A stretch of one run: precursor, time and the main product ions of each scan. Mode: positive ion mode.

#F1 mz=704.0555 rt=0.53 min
strong (>30%): 644.0133 645.0071
medium (5-30%): 84.0812 134.9987 290.8852 356.9348 462.8199 559.9585 645.0607 646.0097
weak (<5%): 518.0059 543.0922 602.0263 643.9178 666.8421

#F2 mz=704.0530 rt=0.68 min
strong (>30%): 644.0130 645.0135
medium (5-30%): 82.9450 234.9339 259.0756 311.9484 334.9515 338.9417 354.8921 402.8730 425.8043 540.8668 541.0090 602.0307 637.9659 641.8275 643.9398 646.0139 653.0685
weak (<5%): 526.9173 578.8436 582.0084 622.0200 647.6873 679.1521 698.6470

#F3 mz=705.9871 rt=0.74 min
strong (>30%): 644.0062
medium (5-30%): 193.8665 229.9093 432.9115 529.0029 602.0192 645.0248 669.8857 705.9849
weak (<5%): 310.9378 375.7639 381.9462 460.9433 475.9629 476.9665 602.7341 618.4192 626.1087 644.9938 650.2740

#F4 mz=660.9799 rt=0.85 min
strong (>30%): 190.9606 280.8103 318.8326 372.8822 393.1395 459.8286 479.8850 489.8019 500.7794 546.8847 554.7628 568.9624 594.8389 599.8608 636.4883 660.9807

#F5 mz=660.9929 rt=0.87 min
strong (>30%): 292.0323 330.0496 355.9473 387.9871 439.2067 444.2047 445.7282 505.7041 506.9434 537.1453 562.8875 570.8926 590.2684 600.0479 641.7695 660.9910

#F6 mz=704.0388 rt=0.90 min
strong (>30%): 644.0113
medium (5-30%): 83.0196 84.9136 84.9599 256.8712 298.8577 329.9695 386.3998 403.9799 426.8393 468.9423 527.7774 540.9958 602.0166 605.7488 617.9744 622.0303 622.8517 639.9816 643.9216 644.1660 645.0219 665.9536
weak (<5%): 382.8882 404.8039 455.9753 512.8025 567.9020 602.0577 639.8939

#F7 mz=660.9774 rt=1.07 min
strong (>30%): 234.8674 271.8208 382.8717 384.7868 392.8782 430.8536 431.9483 447.7883 472.0759 498.0070 508.8240 556.0444 594.8511 610.7159 622.0008 633.9307 641.7999 649.8702 652.7825 660.9717

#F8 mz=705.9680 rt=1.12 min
strong (>30%): 644.0063
medium (5-30%): 88.1173 289.9151 345.8460 364.8076 390.8487 398.2459 571.8755 579.7296 592.7311 602.0099 603.0403 617.6567 621.9594 622.0124 642.1959 645.0126 646.0300 648.8480 663.7643 705.9774

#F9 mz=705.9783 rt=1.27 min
strong (>30%): 644.0026
medium (5-30%): 83.0202 316.9390 420.8272 462.9809 505.9794 536.9305 541.9763 564.0537 588.9053 589.1662 610.6304 617.0176 637.1672 644.9651 645.0226 648.7508 705.9827
weak (<5%): 440.9884 456.9796 640.7447 645.7872 646.0108 648.5037

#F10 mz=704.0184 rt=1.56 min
strong (>30%): 644.0087
medium (5-30%): 83.0210 228.9069 250.9163 409.2769 558.4247 600.8239 602.0222 645.0201 646.0095
weak (<5%): 188.9767 247.9364 370.8889 475.9907 486.7313 574.7841 614.8392 615.0452 624.8227 634.3327 644.1188 644.6465 644.8968 644.9575 648.6249 656.6792 670.7330 673.8115 689.5673

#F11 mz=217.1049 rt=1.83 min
strong (>30%): 217.1043
medium (5-30%): 84.9591 99.1144 170.1501 174.9646 194.9417

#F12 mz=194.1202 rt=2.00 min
strong (>30%): 194.1195
medium (5-30%): 89.0600 133.0844 135.0463 151.0922 170.9810 186.9294

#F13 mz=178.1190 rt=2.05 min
strong (>30%): 178.1226
medium (5-30%): 119.0480
weak (<5%): 91.0587 131.0836 132.0116 159.9679 161.0621

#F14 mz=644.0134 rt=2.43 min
strong (>30%): 644.0108
medium (5-30%): 322.8747 393.1754 455.7817 551.1701 561.1440 625.1874
weak (<5%): 288.8409 309.0654 462.7632 508.7913 528.9155

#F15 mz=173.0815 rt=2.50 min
strong (>30%): 173.0788
medium (5-30%): 78.9535 97.0615 113.1029 133.9235 146.0323 150.0136

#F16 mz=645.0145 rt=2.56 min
strong (>30%): 257.9406 388.9196 428.0428 519.8590 537.9010 552.8724 641.5137 642.7159 645.0145

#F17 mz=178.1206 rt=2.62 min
strong (>30%): 178.1231
medium (5-30%): 84.9601 100.0770 119.0484 120.0483 121.0629 145.0621 148.9570 155.9707 172.9777

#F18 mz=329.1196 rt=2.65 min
strong (>30%): 182.0587 210.0508 210.0903 238.0850 239.0910 282.0765 283.0793 284.1325 310.1081
medium (5-30%): 125.0311 133.0894 155.0599 171.1019 176.9886 183.0649 184.0726 191.0862 209.0356 211.0627 212.0592 216.1104 222.0061 254.8742 257.0962 268.8917 283.1672 285.1245 285.9811 289.1353 295.1640 310.0142 310.0451 311.1220 312.1168 318.8970 329.1161

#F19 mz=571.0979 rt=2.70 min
strong (>30%): 301.0724
medium (5-30%): 293.0139 302.0768 303.0730
weak (<5%): 279.0886 294.0174 295.0114

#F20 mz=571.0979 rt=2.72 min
strong (>30%): 301.0732
medium (5-30%): 293.0147 302.0760
weak (<5%): 279.0905 294.0149 295.0093 303.0714

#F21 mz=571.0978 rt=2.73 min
strong (>30%): 301.0732
medium (5-30%): 293.0139 302.0751 303.0713
weak (<5%): 294.0167

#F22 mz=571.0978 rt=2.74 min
strong (>30%): 301.0729
medium (5-30%): 293.0134 302.0759
weak (<5%): 294.0176 303.0704

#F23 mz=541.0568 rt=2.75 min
strong (>30%): 156.0110 271.0320
medium (5-30%): 272.0363 273.0301
weak (<5%): 157.0145

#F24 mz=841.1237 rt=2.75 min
strong (>30%): 293.0133 301.0730
medium (5-30%): 302.0767 571.0967
weak (<5%): 279.0908 294.0157 295.0119 303.0707 563.0433 572.1000 573.0951

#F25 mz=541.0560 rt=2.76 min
strong (>30%): 156.0113 271.0321
medium (5-30%): 157.0126 272.0357 273.0275
weak (<5%): 108.0423 116.0281 158.0101 274.0307

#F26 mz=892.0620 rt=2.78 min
strong (>30%): 271.0308 622.0273
medium (5-30%): 140.9531 156.0113 239.0995 256.9655 272.0338 273.0298 314.9999 332.8738 359.1723 371.1581 421.0254 531.7811 540.0023 544.1064 560.9939 576.9953 582.9957 587.6770 588.9233 614.8231 623.0009 623.0361 645.2554 705.5913 719.9061 766.8204 794.8393 808.8327 828.8879 859.4366
weak (<5%): 541.2332 623.9711 625.9736 740.8943

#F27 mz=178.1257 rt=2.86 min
strong (>30%): 178.1228
medium (5-30%): 89.0627 91.0559 119.0526 120.0487 138.1019 142.9931 146.9625
weak (<5%): 133.9480 166.9664

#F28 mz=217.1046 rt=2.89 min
strong (>30%): 217.1043
medium (5-30%): 85.9660 114.9715 162.0900 163.0002 175.9385 182.9755 183.0207 193.0014

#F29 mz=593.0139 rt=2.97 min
strong (>30%): 307.0027 308.9997
medium (5-30%): 308.0047
weak (<5%): 310.0003 310.9995

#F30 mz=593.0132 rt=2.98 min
strong (>30%): 307.0022 309.0000
medium (5-30%): 308.0062
weak (<5%): 310.0021

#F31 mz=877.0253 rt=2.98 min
strong (>30%): 307.0024 308.9997
medium (5-30%): 308.0052 593.0109
weak (<5%): 285.0202 310.0015 325.0145 591.0195 592.0175 610.9927

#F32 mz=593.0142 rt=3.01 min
strong (>30%): 307.0027 309.0003
medium (5-30%): 308.0060 310.0024

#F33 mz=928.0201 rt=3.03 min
strong (>30%): 307.0048
medium (5-30%): 80.9448 219.0607 240.7673 308.0035 309.0068 328.9805 330.9838 358.9896 453.9711 456.0786 463.9238 494.0449 499.9891 516.7697 518.0269 533.9799 575.0968 583.9653 608.9827 624.9782 625.9930 626.9807 633.7849 634.9749 642.9393 643.9968 646.9786 664.9335 668.8105 668.9850 692.9354 726.3602 742.9628 748.8236 839.4510

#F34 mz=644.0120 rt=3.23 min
strong (>30%): 644.0148
medium (5-30%): 131.0092 134.9237 141.0634 194.0879 203.8075 229.0713 291.0848 295.2002 300.9428 395.2061 414.9325 456.9688 488.8967 489.2135 528.9256 541.2438 551.0451 564.9163
weak (<5%): 480.0284 562.4943 598.8307

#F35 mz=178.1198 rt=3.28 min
strong (>30%): 178.1227
medium (5-30%): 91.0506 119.0471 160.9487
weak (<5%): 121.0358

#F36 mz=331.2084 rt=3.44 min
strong (>30%): 331.2104
medium (5-30%): 82.9431 84.9485 113.0392 140.0096 141.9854 156.9874 200.9445 205.0319 217.0562 219.0259 227.2002 229.0017 240.8831 247.0688 267.0840 291.0332 329.1976

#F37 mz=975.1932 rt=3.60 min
strong (>30%): 355.0448
medium (5-30%): 333.0640 356.0466 357.0401 665.1171
weak (<5%): 666.1204 667.1232 681.0818

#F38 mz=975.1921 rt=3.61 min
strong (>30%): 355.0451
medium (5-30%): 333.0616 356.0488 665.1170
weak (<5%): 334.0665 357.0420 661.1000 666.1227 667.1109

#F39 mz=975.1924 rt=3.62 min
strong (>30%): 355.0453
medium (5-30%): 333.0628 356.0482 357.0415 665.1180 666.1258
weak (<5%): 358.0503 661.0775 667.1174 668.1199 681.0732

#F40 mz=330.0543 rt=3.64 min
strong (>30%): 99.1193 114.9974 145.1053 149.0583 170.0531 180.0784 194.0319 229.1113 233.1609 247.1272 250.9944 259.0823 293.1211 307.2031 308.6833 309.1439 311.0811
medium (5-30%): 212.8568 309.8969 313.0728 314.9811

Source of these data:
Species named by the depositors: Homo sapiens
Acquired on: maXis
Study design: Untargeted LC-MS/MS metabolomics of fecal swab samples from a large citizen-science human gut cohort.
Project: AmericanGut3K dataset
